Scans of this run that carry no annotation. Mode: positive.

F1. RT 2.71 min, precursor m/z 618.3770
<peaks>
618.3766/100%
616.4293/1%
560.3528/1%
559.1707/2%
558.1745/1%
531.2726/8%
501.2977/1%
500.1666/1%
397.2122/1%
263.1250/1%
119.0842/2%
88.1124/23%
88.0759/1%
</peaks>

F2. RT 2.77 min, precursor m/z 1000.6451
<peaks>
1000.6343/94%
659.2999/3%
644.3271/6%
637.3043/6%
364.3426/100%
363.3077/5%
347.3176/36%
151.0958/27%
</peaks>

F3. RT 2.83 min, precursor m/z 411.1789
<peaks>
393.3709/12%
393.2675/52%
370.2325/11%
310.2175/46%
277.1100/19%
133.0654/100%
132.1100/7%
111.0421/3%
88.1120/8%
59.0623/29%
</peaks>

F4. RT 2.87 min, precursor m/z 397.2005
<peaks>
397.2005/100%
380.3306/3%
379.2946/3%
362.2116/1%
321.2135/1%
315.2301/4%
293.0598/1%
279.1605/1%
263.1311/16%
207.0969/1%
173.0923/1%
171.1240/1%
149.0223/2%
145.1044/2%
135.0830/3%
133.0630/10%
119.0846/33%
119.0267/4%
117.0684/1%
113.0625/1%
69.0326/1%
59.0629/1%
</peaks>

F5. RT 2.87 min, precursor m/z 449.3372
<peaks>
449.3384/100%
431.3649/2%
431.3531/2%
431.3054/2%
414.3385/1%
414.3092/1%
348.2363/3%
347.2226/2%
171.1512/2%
59.0619/39%
</peaks>

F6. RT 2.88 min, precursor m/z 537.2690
<peaks>
537.2762/53%
481.1549/22%
477.2509/100%
425.0971/2%
417.2297/3%
403.2130/23%
379.2809/5%
274.9948/3%
229.0260/3%
213.0105/2%
211.0153/4%
</peaks>

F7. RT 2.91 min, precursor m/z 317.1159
<peaks>
317.1152/100%
300.2772/2%
300.2493/3%
300.1769/4%
282.2462/1%
276.2802/2%
258.2539/2%
258.1008/2%
257.9795/4%
257.1516/1%
256.9614/25%
256.9389/1%
240.1680/2%
187.1134/1%
172.9406/1%
168.9450/1%
151.0470/5%
128.9544/3%
103.0915/1%
102.0895/1%
97.0709/1%
59.0640/3%
</peaks>

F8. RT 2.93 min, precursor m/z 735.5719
<peaks>
735.5611/12%
675.2328/10%
617.1832/38%
616.1834/7%
379.2816/100%
</peaks>

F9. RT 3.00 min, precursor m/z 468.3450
<peaks>
468.3491/100%
451.4010/1%
451.3655/2%
451.3461/2%
450.3378/18%
433.3881/2%
433.3654/6%
427.3225/2%
425.3029/15%
327.3226/5%
296.3159/2%
241.1566/1%
177.1157/1%
88.1153/2%
75.0506/1%
62.0675/1%
</peaks>

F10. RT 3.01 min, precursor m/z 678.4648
<peaks>
678.4729/100%
676.3251/1%
661.4387/1%
618.1847/18%
617.1836/3%
184.0728/15%
</peaks>

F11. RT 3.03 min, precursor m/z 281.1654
<peaks>
281.1633/29%
207.0905/20%
206.0882/8%
205.0873/4%
151.0271/100%
150.0257/83%
149.0226/51%
123.0322/4%
122.0321/4%
121.0258/4%
</peaks>

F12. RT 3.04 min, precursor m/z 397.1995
<peaks>
397.2039/100%
379.3145/3%
296.1941/6%
266.9617/1%
263.1286/29%
209.0722/3%
207.0977/2%
199.1102/3%
171.1123/2%
159.1145/3%
149.0198/3%
135.0786/7%
133.0800/1%
133.0682/2%
119.0843/49%
119.0257/8%
117.0695/2%
</peaks>

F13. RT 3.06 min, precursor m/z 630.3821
<peaks>
630.3807/100%
586.2767/2%
531.2750/49%
527.2414/1%
411.1746/3%
397.1978/4%
307.1169/2%
263.1278/3%
243.0939/1%
235.1464/1%
220.1798/1%
133.0635/2%
119.0837/7%
100.1118/12%
</peaks>

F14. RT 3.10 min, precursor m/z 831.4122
<peaks>
831.4146/31%
553.2581/100%
301.1418/15%
</peaks>

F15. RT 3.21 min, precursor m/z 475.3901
<peaks>
475.3917/100%
443.2540/1%
440.3393/2%
434.2045/8%
415.2633/5%
327.2878/5%
181.9513/4%
148.9959/6%
59.0620/32%
</peaks>

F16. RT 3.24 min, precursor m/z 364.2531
<peaks>
364.2542/6%
347.3049/31%
341.2426/4%
329.2957/43%
328.2978/3%
327.2939/4%
323.2261/100%
255.2580/6%
254.2555/2%
253.2517/3%
</peaks>

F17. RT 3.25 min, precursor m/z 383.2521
<peaks>
383.2520/52%
341.2401/4%
324.2285/2%
323.2247/100%
301.1406/7%
</peaks>

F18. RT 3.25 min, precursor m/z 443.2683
<peaks>
401.2538/2%
383.2490/37%
341.2385/4%
327.2199/3%
323.2255/100%
309.2100/71%
</peaks>

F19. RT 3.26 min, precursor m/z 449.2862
<peaks>
449.2876/36%
408.3375/2%
389.2618/23%
367.2826/100%
315.2229/7%
307.2512/4%
104.9912/7%
59.0619/18%
</peaks>

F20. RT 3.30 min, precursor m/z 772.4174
<peaks>
772.4188/100%
744.4412/2%
731.4907/1%
714.4990/2%
714.4689/3%
713.4623/1%
712.5464/1%
712.4777/29%
711.4567/1%
589.4803/1%
574.4014/1%
554.2535/2%
526.2512/2%
488.2396/2%
487.2279/2%
481.2912/1%
330.2404/2%
308.0885/1%
290.0785/1%
268.1025/1%
184.0714/2%
</peaks>

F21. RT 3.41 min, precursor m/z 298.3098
<peaks>
298.3111/100%
281.1729/4%
281.1518/1%
256.9635/6%
256.2718/3%
256.2545/1%
256.1656/3%
207.0894/3%
206.0894/2%
205.0886/1%
197.0934/1%
196.9138/1%
172.1664/1%
158.1601/1%
151.0279/14%
150.0264/14%
149.0213/8%
144.1424/1%
130.1254/1%
102.0879/1%
98.9726/1%
57.0684/1%
</peaks>

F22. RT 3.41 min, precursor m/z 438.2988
<peaks>
438.2929/33%
421.3627/9%
421.2704/100%
397.2938/20%
385.3177/2%
379.1381/5%
378.1476/7%
378.1260/4%
356.2625/3%
337.2175/2%
239.1453/2%
173.0394/4%
169.0253/73%
155.0314/3%
112.9978/13%
</peaks>

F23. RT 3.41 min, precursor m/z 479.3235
<peaks>
479.3249/34%
461.3853/7%
413.2639/4%
89.1153/24%
88.1119/100%
59.0615/11%
</peaks>

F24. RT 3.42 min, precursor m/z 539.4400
<peaks>
539.4409/100%
537.7114/2%
521.3911/2%
498.1726/2%
495.3124/13%
481.2731/5%
479.3606/4%
453.2636/6%
413.2697/2%
405.2237/2%
405.2035/2%
295.1447/1%
261.1161/14%
261.0867/1%
244.1366/2%
184.0763/2%
149.0183/2%
119.0954/2%
119.0800/1%
105.0311/2%
105.0266/5%
59.0633/20%
</peaks>

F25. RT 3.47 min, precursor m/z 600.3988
<peaks>
600.4073/100%
583.4517/2%
569.3954/2%
541.5255/1%
541.3297/27%
497.2920/1%
415.2330/4%
395.3500/1%
355.2088/1%
210.1071/1%
209.0691/1%
177.0886/14%
146.9803/2%
133.0621/1%
104.1066/1%
</peaks>

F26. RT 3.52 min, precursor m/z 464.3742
<peaks>
464.3786/100%
447.1273/2%
446.3722/25%
429.0840/2%
428.3666/4%
418.3940/2%
418.3800/2%
418.3541/3%
404.3773/1%
404.3518/1%
401.3037/1%
400.3628/1%
391.2874/1%
343.0272/1%
177.0951/3%
88.1140/2%
74.0969/39%
73.8759/1%
</peaks>

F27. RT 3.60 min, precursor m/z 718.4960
<peaks>
718.5005/100%
617.1798/4%
616.1792/90%
557.1643/3%
184.0734/11%
</peaks>

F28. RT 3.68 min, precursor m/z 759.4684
<peaks>
759.4698/100%
742.4467/6%
686.3756/8%
630.3239/6%
564.3456/1%
524.2784/38%
483.2762/1%
468.2138/11%
346.1805/3%
306.1113/4%
260.1671/1%
220.0967/3%
219.1740/35%
217.1590/7%
184.0710/2%
163.1114/2%
88.1134/1%
</peaks>

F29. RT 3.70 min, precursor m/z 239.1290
<peaks>
197.0974/40%
194.1721/6%
170.0802/23%
163.0756/100%
155.0412/8%
152.0720/13%
133.0891/2%
127.0508/18%
119.0817/10%
105.0336/53%
77.0418/7%
59.0479/5%
57.0697/5%
</peaks>

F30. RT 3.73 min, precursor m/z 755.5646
<peaks>
755.5596/57%
738.5322/43%
498.2869/58%
480.2778/100%
462.2645/28%
355.2635/5%
337.2517/6%
319.2454/2%
126.0223/3%
</peaks>

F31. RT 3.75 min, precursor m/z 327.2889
<peaks>
310.3062/12%
309.2816/100%
309.2541/7%
286.1722/22%
266.9942/9%
251.0549/6%
251.0003/50%
239.2373/20%
233.0388/14%
229.1074/8%
228.0907/8%
215.0299/12%
174.9918/53%
169.0748/10%
168.0560/10%
153.0695/14%
152.0602/18%
151.0791/6%
127.0860/6%
102.0973/5%
98.9819/66%
59.0628/7%
</peaks>

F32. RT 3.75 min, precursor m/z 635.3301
<peaks>
635.3255/100%
618.1841/2%
600.3936/1%
579.2651/22%
573.1993/1%
523.1974/13%
500.1575/1%
467.1454/8%
417.1744/1%
417.1545/2%
411.0632/1%
361.0943/3%
357.2014/1%
335.1701/1%
279.1088/2%
271.2045/1%
241.1888/1%
223.0502/1%
219.1733/5%
215.1430/1%
213.1638/1%
163.1108/2%
</peaks>

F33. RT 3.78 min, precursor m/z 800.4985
<peaks>
800.5078/100%
782.5340/7%
782.5089/5%
782.3307/3%
637.2553/3%
536.2557/3%
482.2917/3%
414.2628/5%
413.2686/4%
409.3204/5%
408.3208/3%
393.2918/45%
392.2873/79%
391.2834/51%
280.1635/5%
279.1581/8%
184.0731/10%
167.0339/7%
150.0289/7%
149.0239/17%
113.1367/5%
59.0620/5%
</peaks>

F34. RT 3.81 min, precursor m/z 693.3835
<peaks>
633.3720/3%
633.1953/5%
415.2713/80%
414.2687/100%
413.2674/53%
303.1458/22%
302.1431/30%
301.1387/22%
59.0611/5%
</peaks>

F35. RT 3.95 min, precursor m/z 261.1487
<peaks>
261.1507/42%
226.1921/18%
220.0566/4%
220.0478/11%
202.0493/10%
201.0658/32%
201.0234/28%
178.0989/13%
160.0323/20%
160.0009/58%
159.0307/39%
159.0049/13%
158.9929/23%
158.9666/12%
156.9728/12%
141.0042/41%
140.0040/12%
139.9962/3%
139.0010/6%
99.9803/28%
99.9734/8%
98.9759/100%
</peaks>

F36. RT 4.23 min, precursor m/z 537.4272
<peaks>
537.4268/100%
535.7109/1%
520.1395/1%
479.3693/1%
282.0527/1%
59.0617/16%
</peaks>

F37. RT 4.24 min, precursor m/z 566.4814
<peaks>
566.4772/100%
549.4099/2%
479.3796/3%
369.3504/61%
147.1163/1%
88.1120/25%
</peaks>

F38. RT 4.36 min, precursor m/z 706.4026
<peaks>
706.3998/100%
689.5867/1%
671.5626/1%
660.1370/2%
646.2305/1%
646.0278/1%
644.4037/2%
618.3529/1%
428.3005/1%
428.2803/1%
427.2963/1%
413.2742/3%
413.2584/3%
369.3557/6%
339.2808/2%
316.1859/1%
316.1723/1%
302.1679/1%
301.1407/1%
252.1311/1%
184.0721/1%
88.1131/17%
</peaks>

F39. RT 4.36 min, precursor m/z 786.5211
<peaks>
786.5222/100%
784.0873/1%
769.5384/1%
768.5516/4%
768.5051/1%
755.4555/1%
751.5541/2%
751.5211/1%
726.4045/1%
726.3890/1%
724.1643/1%
703.2438/1%
495.3250/1%
482.2260/1%
414.2611/1%
413.2590/1%
396.3097/2%
395.3668/1%
185.0754/1%
184.0733/11%
59.0630/4%
</peaks>

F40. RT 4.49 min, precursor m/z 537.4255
<peaks>
537.4236/100%
520.3748/16%
520.1326/1%
504.1049/4%
502.3782/6%
502.3561/7%
442.1236/2%
416.0469/2%
413.2831/2%
386.2946/11%
385.3065/4%
385.2922/2%
282.2792/1%
282.0506/6%
281.0541/6%
264.1324/2%
263.1259/1%
240.2342/2%
223.0558/1%
147.0700/2%
102.1184/1%
59.0615/9%
</peaks>

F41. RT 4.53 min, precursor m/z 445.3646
<peaks>
428.3764/19%
427.3580/100%
427.2657/6%
417.3673/8%
415.3570/10%
399.3627/9%
312.2985/17%
311.2904/7%
307.3045/6%
296.9993/6%
231.1373/7%
221.1201/8%
205.1209/5%
203.1042/13%
191.1070/10%
189.0902/6%
179.1034/5%
177.0891/10%
174.1512/7%
167.0693/49%
165.0896/10%
151.0754/9%
</peaks>

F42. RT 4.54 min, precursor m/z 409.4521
<peaks>
409.4511/100%
392.2890/32%
280.1614/3%
279.1576/2%
262.1559/1%
261.1465/1%
241.2599/1%
213.2304/1%
168.0360/3%
167.0321/6%
150.0251/18%
149.0220/39%
113.1316/1%
71.0859/1%
57.0719/1%
</peaks>

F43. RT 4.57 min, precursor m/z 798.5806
<peaks>
780.5544/90%
408.3114/4%
391.2833/100%
279.1587/8%
261.1486/3%
184.0713/29%
167.0325/5%
149.0224/14%
</peaks>

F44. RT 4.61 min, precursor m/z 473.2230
<peaks>
473.2223/54%
417.1588/100%
361.0965/12%
305.0330/5%
229.0019/4%
210.9913/3%
165.0299/4%
147.1169/3%
147.0195/10%
</peaks>

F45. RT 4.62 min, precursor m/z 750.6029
<peaks>
750.6042/18%
413.2640/100%
184.0723/2%
</peaks>

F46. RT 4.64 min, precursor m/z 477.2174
<peaks>
477.2185/8%
417.1592/100%
361.0963/39%
335.1775/55%
305.0331/16%
297.1269/2%
279.1142/30%
271.2042/19%
243.1732/4%
223.0506/15%
215.1413/10%
213.1623/4%
193.0388/2%
159.0798/3%
147.1148/2%
</peaks>

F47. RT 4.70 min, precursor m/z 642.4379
<peaks>
642.4366/73%
625.4109/100%
625.3196/33%
624.3232/2%
569.2620/6%
568.2601/2%
513.1989/5%
512.1949/4%
505.3531/21%
491.3378/4%
487.3413/8%
385.2952/13%
357.2653/2%
239.2366/4%
119.0844/19%
</peaks>

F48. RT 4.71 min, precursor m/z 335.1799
<peaks>
317.1868/8%
283.1556/14%
279.1227/72%
279.1109/11%
274.9826/21%
271.2014/100%
256.9704/67%
252.1376/14%
243.1801/40%
227.0965/6%
223.0617/6%
223.0493/37%
213.1602/50%
159.1245/16%
149.0229/76%
141.0690/20%
89.1124/4%
57.0745/16%
</peaks>

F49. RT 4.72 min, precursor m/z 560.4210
<peaks>
560.4252/100%
543.4182/2%
543.3738/2%
525.4343/8%
417.1643/3%
367.3364/1%
243.2186/1%
199.1331/2%
171.1068/1%
170.1352/1%
88.1143/14%
</peaks>

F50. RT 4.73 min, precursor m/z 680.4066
<peaks>
678.1950/5%
621.3110/100%
565.2451/16%
509.1855/18%
453.1256/3%
335.1790/3%
279.1148/2%
60.0644/4%
59.0628/36%
</peaks>

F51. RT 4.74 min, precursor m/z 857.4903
<peaks>
840.4622/13%
799.5917/9%
797.5570/11%
797.5258/8%
797.4370/80%
797.3702/9%
797.2626/8%
719.2592/7%
664.4949/7%
644.3043/10%
643.2926/100%
622.3232/19%
621.3287/10%
621.3032/14%
597.5106/11%
597.4943/14%
579.2587/7%
237.1443/8%
237.1278/20%
237.1093/11%
236.1513/7%
184.0709/37%
</peaks>

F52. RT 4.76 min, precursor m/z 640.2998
<peaks>
623.3170/100%
622.3150/12%
621.3280/2%
567.2547/31%
566.2530/11%
511.1919/25%
510.1893/18%
509.1862/4%
455.1297/8%
454.1267/6%
453.1225/2%
337.1844/4%
336.1808/5%
335.1779/3%
281.1207/3%
280.1178/4%
279.1149/3%
273.2118/2%
272.2092/3%
271.2050/2%
224.0555/3%
223.0514/4%
</peaks>

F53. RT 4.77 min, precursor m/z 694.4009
<peaks>
694.3983/100%
621.3090/3%
579.5351/35%
74.0976/11%
</peaks>

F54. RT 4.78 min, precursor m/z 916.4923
<peaks>
916.4890/7%
638.3366/38%
621.3109/100%
565.2459/11%
509.1856/5%
</peaks>

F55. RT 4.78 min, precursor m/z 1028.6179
<peaks>
1028.6143/22%
638.3374/49%
621.3109/100%
565.2455/7%
509.1873/3%
391.2850/3%
</peaks>

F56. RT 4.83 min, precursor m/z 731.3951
<peaks>
731.3966/100%
713.4958/10%
673.4674/3%
621.3046/5%
184.0708/2%
111.0917/40%
111.0544/2%
</peaks>

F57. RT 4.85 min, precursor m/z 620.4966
<peaks>
620.4879/100%
603.4617/5%
602.4794/20%
584.4728/6%
565.2495/25%
555.2611/4%
537.2589/2%
525.2203/6%
509.1877/28%
453.1199/7%
366.2707/2%
352.2527/14%
335.1782/6%
334.2408/9%
327.2516/2%
309.2465/2%
295.2313/2%
279.1144/4%
277.2164/2%
271.2096/2%
223.0529/3%
215.1432/2%
</peaks>

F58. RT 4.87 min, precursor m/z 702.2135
<peaks>
702.2164/100%
685.2033/3%
667.5135/2%
667.1774/11%
644.2939/2%
643.2946/22%
519.1372/3%
503.1091/2%
463.1352/2%
445.1214/33%
429.0904/31%
371.1011/45%
369.2294/2%
355.0702/42%
341.0188/18%
315.0961/2%
297.0835/7%
281.0510/12%
266.9989/6%
223.0637/9%
207.0327/2%
184.0726/6%
</peaks>

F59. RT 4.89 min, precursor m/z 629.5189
<peaks>
612.5109/3%
612.4532/6%
611.4954/13%
389.2703/100%
371.2569/85%
353.2490/66%
351.1624/3%
350.3482/8%
335.2401/10%
325.2570/5%
307.2433/9%
301.1382/6%
293.2210/4%
273.1917/3%
271.2077/3%
254.2048/2%
253.1958/6%
239.1527/2%
227.1817/2%
185.1361/2%
159.1204/4%
</peaks>

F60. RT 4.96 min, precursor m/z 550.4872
<peaks>
550.4824/100%
533.4664/1%
533.3930/2%
533.2693/1%
532.4198/1%
515.4338/1%
515.3647/3%
509.2190/1%
507.3781/1%
490.2542/5%
399.3094/1%
383.3650/10%
318.1127/1%
88.1121/30%
</peaks>

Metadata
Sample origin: Mus musculus
Material: plasma
Time: 24 weeks of age
Strain: C57BL/6
Treatment: control diet
Title: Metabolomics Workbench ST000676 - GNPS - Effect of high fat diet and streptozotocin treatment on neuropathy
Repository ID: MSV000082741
